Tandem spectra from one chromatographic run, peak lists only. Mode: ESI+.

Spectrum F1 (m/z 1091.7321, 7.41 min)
[224.954, 17%]|[240.958, 48%]|[242.961, 47%]|[265.969, 17%]|[304.158, 15%]|[359.972, 13%]|[402.808, 17%]|[409.148, 31%]|[410.146, 22%]|[411.145, 25%]|[412.156, 14%]|[438.217, 14%]|[576.393, 15%]|[577.336, 100%]|[578.332, 38%]|[579.337, 97%]|[580.333, 38%]|[581.345, 19%]

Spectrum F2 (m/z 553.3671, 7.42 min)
[114.068, 34%]|[117.967, 30%]|[123.115, 40%]|[192.128, 35%]|[237.077, 46%]|[262.140, 42%]|[276.169, 26%]|[296.025, 34%]|[296.326, 34%]|[298.358, 40%]|[301.217, 100%]|[356.063, 29%]|[517.768, 43%]|[550.616, 50%]|[551.369, 27%]|[551.408, 33%]|[551.594, 28%]|[551.634, 73%]

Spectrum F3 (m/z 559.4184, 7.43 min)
[151.039, 16%]|[153.051, 17%]|[158.960, 18%]|[177.109, 18%]|[246.985, 16%]|[264.261, 18%]|[281.298, 18%]|[300.786, 19%]|[301.213, 44%]|[302.217, 29%]|[345.399, 19%]|[382.036, 14%]|[467.303, 18%]|[471.347, 14%]|[473.353, 13%]|[484.675, 19%]|[489.027, 16%]|[559.413, 100%]

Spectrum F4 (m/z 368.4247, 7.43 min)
[138.089, 11%]|[142.942, 9%]|[173.861, 8%]|[184.885, 12%]|[205.124, 11%]|[209.924, 11%]|[219.176, 9%]|[219.984, 8%]|[284.295, 11%]|[291.702, 10%]|[294.138, 11%]|[294.168, 11%]|[295.149, 7%]|[301.128, 7%]|[305.297, 6%]|[309.205, 8%]|[309.909, 7%]|[368.421, 100%]

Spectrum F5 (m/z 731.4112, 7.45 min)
[161.060, 18%]|[185.053, 11%]|[193.087, 25%]|[201.049, 21%]|[215.065, 16%]|[216.077, 20%]|[217.084, 13%]|[236.049, 7%]|[249.076, 17%]|[250.068, 9%]|[456.911, 10%]|[457.149, 100%]|[458.152, 17%]|[459.156, 9%]|[525.208, 11%]|[533.253, 7%]|[594.276, 19%]|[595.274, 9%]

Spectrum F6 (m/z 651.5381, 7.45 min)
[95.088, 27%]|[107.013, 34%]|[111.973, 30%]|[135.008, 32%]|[137.143, 25%]|[143.015, 100%]|[151.076, 24%]|[161.030, 31%]|[243.764, 25%]|[247.085, 27%]|[311.119, 23%]|[311.301, 34%]|[399.328, 24%]|[468.969, 28%]|[603.393, 27%]|[619.392, 25%]|[648.467, 32%]|[649.456, 39%]

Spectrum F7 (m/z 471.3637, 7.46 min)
[121.131, 11%]|[129.986, 11%]|[134.996, 7%]|[141.949, 11%]|[168.892, 11%]|[172.113, 8%]|[185.784, 6%]|[186.887, 7%]|[241.767, 7%]|[250.069, 9%]|[306.331, 10%]|[313.320, 9%]|[356.435, 8%]|[405.304, 10%]|[435.235, 9%]|[466.998, 8%]|[469.358, 7%]|[471.366, 100%]

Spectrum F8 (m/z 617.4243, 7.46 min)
[153.020, 28%]|[162.940, 26%]|[166.971, 29%]|[180.943, 26%]|[186.947, 25%]|[206.981, 27%]|[220.969, 27%]|[222.957, 28%]|[240.960, 100%]|[242.958, 41%]|[331.098, 27%]|[409.151, 25%]|[411.143, 55%]|[483.532, 29%]|[577.340, 48%]|[578.336, 35%]|[579.330, 34%]|[617.430, 82%]

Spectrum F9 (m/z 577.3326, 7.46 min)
[143.011, 45%]|[168.937, 56%]|[170.931, 43%]|[184.106, 38%]|[186.949, 79%]|[186.979, 49%]|[240.957, 100%]|[241.953, 45%]|[242.953, 70%]|[255.162, 46%]|[307.206, 46%]|[411.144, 44%]|[417.291, 56%]|[441.327, 38%]|[574.395, 39%]|[575.383, 94%]|[575.417, 97%]|[577.330, 61%]

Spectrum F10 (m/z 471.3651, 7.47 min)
[116.045, 4%]|[116.156, 4%]|[118.052, 6%]|[135.001, 5%]|[142.065, 5%]|[166.067, 8%]|[172.113, 10%]|[226.965, 6%]|[233.150, 6%]|[284.279, 5%]|[292.812, 5%]|[306.130, 7%]|[318.787, 5%]|[331.139, 7%]|[340.718, 7%]|[362.192, 5%]|[440.057, 8%]|[471.367, 100%]

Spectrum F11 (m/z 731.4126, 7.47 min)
[184.892, 33%]|[201.046, 32%]|[203.035, 28%]|[212.905, 35%]|[215.066, 41%]|[217.078, 47%]|[232.072, 32%]|[249.078, 42%]|[322.022, 30%]|[342.204, 32%]|[352.094, 28%]|[457.144, 100%]|[458.149, 80%]|[459.148, 30%]|[509.241, 29%]|[537.396, 31%]|[594.279, 49%]|[595.275, 32%]

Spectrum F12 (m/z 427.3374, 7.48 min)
[137.134, 16%]|[153.996, 8%]|[154.988, 13%]|[185.884, 11%]|[216.987, 15%]|[220.972, 11%]|[240.263, 10%]|[254.991, 11%]|[289.169, 14%]|[311.292, 13%]|[313.151, 9%]|[314.286, 8%]|[334.935, 11%]|[374.808, 5%]|[411.381, 15%]|[425.311, 11%]|[427.342, 100%]

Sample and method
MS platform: maXis
Method: Bruker maXis qTOF, positive ESI, C18 reversed phase LC-MS/MS
Run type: standard
Material: natural product library compound MLS001048998
Dataset: NIH Natural Products Library
